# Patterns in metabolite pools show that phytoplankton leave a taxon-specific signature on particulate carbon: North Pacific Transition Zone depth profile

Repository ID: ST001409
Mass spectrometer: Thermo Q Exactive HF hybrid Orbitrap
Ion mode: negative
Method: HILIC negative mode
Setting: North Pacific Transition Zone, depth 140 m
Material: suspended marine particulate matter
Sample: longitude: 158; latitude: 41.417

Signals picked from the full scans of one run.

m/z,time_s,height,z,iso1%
184.007,756,9.0e4,-,-
110.035,756,8.8e4,-,-
82.029,757,2.9e5,-,-
61.036,757,2.3e5,-,-
123.055,757,1.3e5,-,-
107.024,757,1.1e5,-,-
134.035,757,1.1e5,-,-
82.040,757,8.9e4,-,-
100.039,757,6.2e4,-,-
60.948,758,3.1e5,-,-
134.985,758,7.5e4,-,-
134.894,758,6.9e4,-,-
130.888,759,1.5e5,-,-
132.056,760,3.8e5,-,-
60.957,762,2.8e5,-,-
209.942,762,1.2e5,-,-
171.138,762,9.6e4,-,-
283.265,763,2.0e5,-,-
227.568,763,1.9e5,-,-
134.960,763,9.3e4,-,-
194.970,763,8.3e4,-,-
143.107,764,2.5e5,-,-
95.957,764,1.8e5,-,-
61.003,766,1.6e5,-,-
61.010,766,1.4e5,-,-
226.054,766,9.1e4,-,-
76.997,767,9.1e4,-,-
157.997,767,8.6e4,-,-
85.028,767,8.1e4,-,-
87.044,768,2.4e5,-,-
118.040,768,1.4e5,-,-
249.971,768,9.1e4,-,-
129.055,769,1.5e5,-,-
268.072,769,1.4e5,-,-
86.024,769,1.0e5,-,-
187.959,769,1.0e5,-,-
132.029,769,1.7e5,-,-
131.034,769,1.6e5,-,-
176.817,769,1.1e5,-,-
60.974,770,2.0e5,-,-
157.051,770,8.2e4,-,-
68.013,772,1.4e5,-,-
213.073,772,8.0e4,-,-
138.019,772,7.0e4,-,-
61.036,774,1.8e5,-,-
158.008,774,7.7e4,-,-
86.024,775,1.0e5,-,-
311.399,775,7.8e4,-,-
350.868,776,1.0e5,-,-
143.070,776,8.0e4,-,-
92.024,777,1.4e5,-,-
132.056,778,4.0e5,-,-
136.979,778,1.4e5,-,-
120.056,778,1.4e5,-,-
310.898,778,9.9e4,-,-
61.037,778,9.8e4,-,-
256.922,778,6.5e4,-,-
134.986,780,9.5e4,-,-
180.813,780,8.3e4,-,-
60.957,782,2.0e5,-,-
136.051,783,1.4e5,-,-
105.045,783,1.1e5,-,-
83.993,784,1.1e5,-,-
311.898,785,1.1e5,-,-
60.975,786,1.8e5,-,-
178.945,787,1.1e5,-,-
122.035,787,9.7e4,-,-
134.984,787,8.4e4,-,-
226.054,787,8.3e4,-,-
130.983,787,7.8e4,-,-
130.040,787,1.8e5,-,-
118.040,787,1.7e5,-,-
158.963,787,1.1e5,-,-
159.067,787,1.0e5,-,-
60.957,788,3.0e5,-,-
61.027,788,2.7e5,-,-
61.009,788,1.7e5,-,-
268.072,788,1.4e5,-,-
85.028,789,1.3e5,-,-
100.985,789,1.2e5,-,-
184.007,789,9.8e4,-,-
211.939,789,7.1e4,-,-
89.023,790,1.7e5,-,-
162.976,790,1.1e5,-,-
95.024,790,9.7e4,-,-
218.970,790,7.9e4,-,-
96.953,792,1.9e5,-,-
227.570,792,1.9e5,-,-
206.952,792,1.4e5,-,-
165.019,793,1.5e5,-,-
176.817,793,1.3e5,-,-
118.903,793,1.3e5,-,-
157.051,793,9.6e4,-,-
130.888,794,9.0e4,-,-
77.053,795,3.0e5,-,-
102.026,795,1.2e5,-,-
170.996,795,7.2e4,-,-
120.037,796,1.4e5,-,-
128.891,796,9.4e4,-,-
147.029,796,1.3e5,-,-
175.031,796,1.1e5,-,-
209.942,797,1.1e5,-,-
225.796,797,9.1e4,-,-
61.009,798,1.5e5,-,-
129.091,799,9.7e4,-,-
145.051,800,4.1e5,-,-
92.024,800,3.0e5,-,-
82.029,800,2.5e5,-,-
81.045,800,2.1e5,-,-
136.051,800,2.0e5,-,-
82.040,800,1.8e5,-,-
311.398,800,1.1e5,-,-
131.035,800,1.1e5,-,-
98.024,801,1.3e5,-,-
101.060,802,1.9e5,-,-
171.138,802,1.1e5,-,-
113.923,802,8.4e4,-,-
93.034,803,2.1e5,-,-
302.036,803,7.4e4,-,-
105.045,805,6.5e4,-,-
101.035,805,1.3e5,-,-
116.928,806,1.6e5,-,-
61.036,806,1.1e5,-,-
184.007,806,9.3e4,-,-
171.015,807,4.2e5,-,-
61.027,807,2.7e5,-,-
225.796,807,1.2e5,-,-
226.054,807,1.0e5,-,-
209.942,807,9.0e4,-,-
60.974,808,1.7e5,-,-
61.004,808,1.6e5,-,-
118.903,809,1.2e5,-,-
64.000,809,1.1e5,-,-
221.801,810,1.6e5,-,-
350.868,811,1.5e5,-,-
218.970,811,9.8e4,-,-
148.051,812,1.7e5,-,-
227.571,812,1.6e5,-,-
310.898,812,1.4e5,-,-
147.067,812,1.2e5,-,-
157.051,812,1.2e5,-,-
171.067,812,1.1e5,-,-
176.817,813,7.8e4,-,-
61.998,814,1.6e5,-,-
61.009,814,1.1e5,-,-
91.039,818,8.7e4,-,-
103.988,819,1.8e5,-,-
118.903,820,1.2e5,-,-
184.007,820,9.3e4,-,-
145.051,821,3.3e5,-,-
60.957,821,2.6e5,-,-
148.051,821,2.3e5,-,-
82.029,821,2.0e5,-,-
149.962,822,8.3e4,-,-
311.399,823,8.9e4,-,-
61.036,823,2.6e5,-,-
61.004,824,2.2e5,-,-
124.051,824,8.6e4,-,-
61.010,825,1.1e5,-,-
161.979,826,1.4e5,-,-
100.970,826,1.3e5,-,-
111.926,826,1.0e5,-,-
212.835,827,3.2e5,-,-
216.830,827,1.4e5,-,-
60.957,829,3.1e5,-,-
83.993,829,1.1e5,-,-
76.997,829,8.5e4,-,-
226.054,831,1.1e5,-,-
170.913,831,9.4e4,-,-
118.040,832,1.7e5,-,-
145.051,832,4.0e5,-,-
134.035,832,2.1e5,-,-
163.062,832,2.0e5,-,-
171.067,832,1.9e5,-,-
130.040,832,1.8e5,-,-
123.055,832,1.5e5,-,-
134.985,832,1.1e5,-,-
154.944,833,1.3e5,-,-
60.974,834,1.7e5,-,-
60.870,835,4.2e5,-,-
85.028,835,9.6e4,-,-
140.965,836,1.8e5,-,-
64.000,836,1.2e5,-,-
81.045,836,1.1e5,-,-
227.565,838,1.6e5,-,-
159.067,838,9.2e4,-,-
133.013,839,2.7e5,-,-
246.057,839,9.7e4,-,-
181.014,839,7.0e4,-,-
61.017,840,4.5e5,-,-
103.003,840,1.5e5,-,-
61.006,840,1.2e5,-,-
115.039,841,2.5e5,-,-
168.916,841,8.7e4,-,-
60.957,841,2.7e5,-,-
193.973,841,1.6e5,-,-
101.035,841,1.5e5,-,-
158.008,841,1.3e5,-,-
95.957,842,1.2e5,-,-
61.036,842,1.1e5,-,-
112.998,842,9.2e4,-,-
60.974,843,1.7e5,-,-
311.898,843,1.7e5,-,-
104.985,844,1.6e5,-,-
96.953,845,1.6e5,-,-
135.944,846,3.0e5,-,-
310.898,846,1.1e5,-,-
60.967,847,3.9e5,-,-
61.008,847,1.2e5,-,-
91.029,848,3.6e5,-,-
68.013,848,3.0e5,-,-
92.024,848,2.7e5,-,-
82.029,848,2.5e5,-,-
134.035,848,2.4e5,-,-
136.051,848,2.3e5,-,-
121.051,848,2.2e5,-,-
120.056,848,2.2e5,-,-
163.062,848,2.0e5,-,-
123.055,848,2.0e5,-,-
82.040,848,1.9e5,-,-
105.045,848,1.8e5,-,-
122.035,848,1.8e5,-,-
150.067,848,1.8e5,-,-
81.045,848,1.6e5,-,-
124.051,848,1.6e5,-,-
98.024,848,1.6e5,-,-
157.051,848,1.5e5,-,-
107.024,848,1.5e5,-,-
138.066,848,1.5e5,-,-
133.051,848,1.4e5,-,-
130.040,848,1.4e5,-,-
311.399,848,1.1e5,-,-
145.051,849,4.3e5,-,-
148.051,849,2.5e5,-,-
86.024,849,1.5e5,-,-
156.000,850,2.7e5,-,-
171.138,850,1.2e5,-,-
184.007,850,1.1e5,-,-
117.018,850,1.1e5,-,-
246.058,850,9.6e4,-,-
311.897,851,1.3e5,-,-
172.976,851,9.0e4,-,-
225.796,852,1.3e5,-,-
61.027,853,2.8e5,-,-
114.919,853,1.6e5,-,-
138.019,853,7.9e4,-,-
60.948,854,2.6e5,-,-
142.916,854,1.0e5,-,-
216.830,855,1.4e5,-,-
61.036,855,1.4e5,-,-
218.970,855,8.7e4,-,-
101.023,856,2.1e5,-,-
118.903,856,1.1e5,-,-
61.009,857,1.7e5,-,-
165.019,857,9.7e4,-,-
192.972,858,4.3e5,-,-
107.043,858,8.8e4,-,-
61.003,859,3.1e5,-,-
162.976,859,1.1e5,-,-
117.040,859,3.5e5,-,-
350.868,859,1.3e5,-,-
150.959,859,1.0e5,-,-
134.985,859,8.6e4,-,-
131.035,860,2.7e5,-,-
122.035,862,1.2e5,-,-
83.993,862,1.2e5,-,-
154.944,862,8.9e4,-,-
121.043,862,8.1e4,-,-
148.961,864,4.4e5,-,-
153.948,864,1.1e5,-,-
145.051,866,3.2e5,-,-
91.021,867,3.0e5,-,-
135.982,867,2.3e5,-,-
136.979,867,1.5e5,-,-
81.045,867,1.1e5,-,-
161.979,867,1.1e5,-,-
112.998,867,1.0e5,-,-
158.008,867,9.7e4,-,-
61.036,868,2.0e5,-,-
214.833,869,2.7e5,-,-
227.564,869,1.6e5,-,-
350.868,870,1.3e5,-,-
60.974,871,1.7e5,-,-
118.941,872,4.1e5,-,-
61.027,873,3.6e5,-,-
198.927,876,4.4e5,-,-
100.954,876,4.3e5,-,-
850.840,876,2.9e5,-,-
103.039,877,4.4e5,-,-
659.847,877,4.1e5,-,-
115.075,877,4.0e5,-,-
176.997,877,4.4e5,-,-
97.965,879,4.4e5,-,-
83.024,879,3.9e5,-,-
127.896,879,3.1e5,-,-
643.821,879,2.6e5,-,-
178.912,881,3.6e5,-,-
507.853,881,3.1e5,-,-
96.994,883,4.2e5,-,-
78.918,885,3.7e5,-,-
97.047,886,4.5e5,-,-
60.957,887,3.5e5,-,-
91.021,887,3.3e5,-,-
332.838,887,3.2e5,-,-
194.229,887,3.0e5,-,-
121.043,887,2.8e5,-,-
415.829,887,2.5e5,-,-
88.003,889,4.5e5,-,-
392.858,889,2.3e5,-,-
96.995,893,3.1e5,-,-
626.795,895,2.1e5,-,-
97.049,898,2.5e5,-,-
178.912,899,2.3e5,-,-
60.948,900,4.0e5,-,-
61.036,900,2.8e5,-,-
96.889,901,3.6e5,-,-
234.908,902,3.3e5,-,-
326.848,903,4.0e5,-,-
155.906,903,3.3e5,-,-
121.043,903,2.2e5,-,-
117.018,903,1.8e5,-,-
255.233,905,2.2e5,-,-
336.845,905,2.0e5,-,-
61.010,905,1.9e5,-,-
536.764,906,1.8e5,-,-
374.833,907,3.3e5,-,-
276.866,908,3.5e5,-,-
227.564,909,3.3e5,-,-
60.974,909,2.4e5,-,-
127.896,910,3.1e5,-,-
61.027,911,3.7e5,-,-
272.855,912,1.6e5,-,-
258.874,914,2.6e5,-,-
138.943,914,2.1e5,-,-
220.890,914,2.0e5,-,-
253.874,914,2.0e5,-,-
337.835,915,4.1e5,-,-
61.017,915,3.4e5,-,-
257.878,915,2.7e5,-,-
276.885,915,2.0e5,-,-
97.009,916,3.8e5,-,-
354.845,916,1.8e5,-,-
60.957,917,3.6e5,-,-
158.008,917,1.1e5,-,-
132.867,918,2.6e5,-,-
227.569,919,2.7e5,-,-
227.882,919,2.3e5,-,-
98.967,919,1.4e5,-,-
61.027,920,3.7e5,-,-
95.951,920,1.6e5,-,-
118.941,920,4.5e5,-,-
118.903,920,1.5e5,-,-
60.948,922,3.2e5,-,-
96.978,922,2.1e5,-,-
61.010,922,2.0e5,-,-
61.036,923,2.5e5,-,-
129.091,923,1.7e5,-,-
212.897,925,1.9e5,-,-
60.979,925,1.7e5,-,-
121.051,925,1.7e5,-,-
174.937,926,2.8e5,-,-
176.932,927,1.5e5,-,-
133.051,927,1.5e5,-,-
111.019,927,1.0e5,-,-
138.066,927,1.0e5,-,-
226.054,927,9.2e4,-,-
210.908,928,1.9e5,-,-
60.974,929,1.7e5,-,-
95.024,929,1.1e5,-,-
196.928,929,3.8e5,-,-
107.024,929,2.3e5,-,-
175.062,929,1.6e5,-,-
145.051,930,3.8e5,-,-
91.029,930,3.4e5,-,-
65.013,930,2.4e5,-,-
122.035,930,2.3e5,-,-
134.864,930,2.0e5,-,-
131.035,931,2.3e5,-,-
93.008,931,1.8e5,-,-
82.040,931,1.6e5,-,-
81.045,931,1.5e5,-,-
147.067,931,1.4e5,-,-
214.894,931,1.2e5,-,-
223.798,932,1.6e5,-,-
151.950,932,1.1e5,-,-
98.973,933,1.5e5,-,-
61.003,934,4.5e5,-,-
252.921,934,3.3e5,-,-
348.870,935,4.0e5,-,-
253.922,935,1.4e5,-,-
103.989,935,9.3e4,-,-
96.714,935,8.5e4,-,-
112.998,936,9.9e4,-,-
95.957,937,1.1e5,-,-
61.018,938,3.6e5,-,-
118.903,938,1.1e5,-,-
171.139,938,1.1e5,-,-
136.862,938,8.6e4,-,-
110.925,939,2.5e5,-,-
118.040,939,2.1e5,-,-
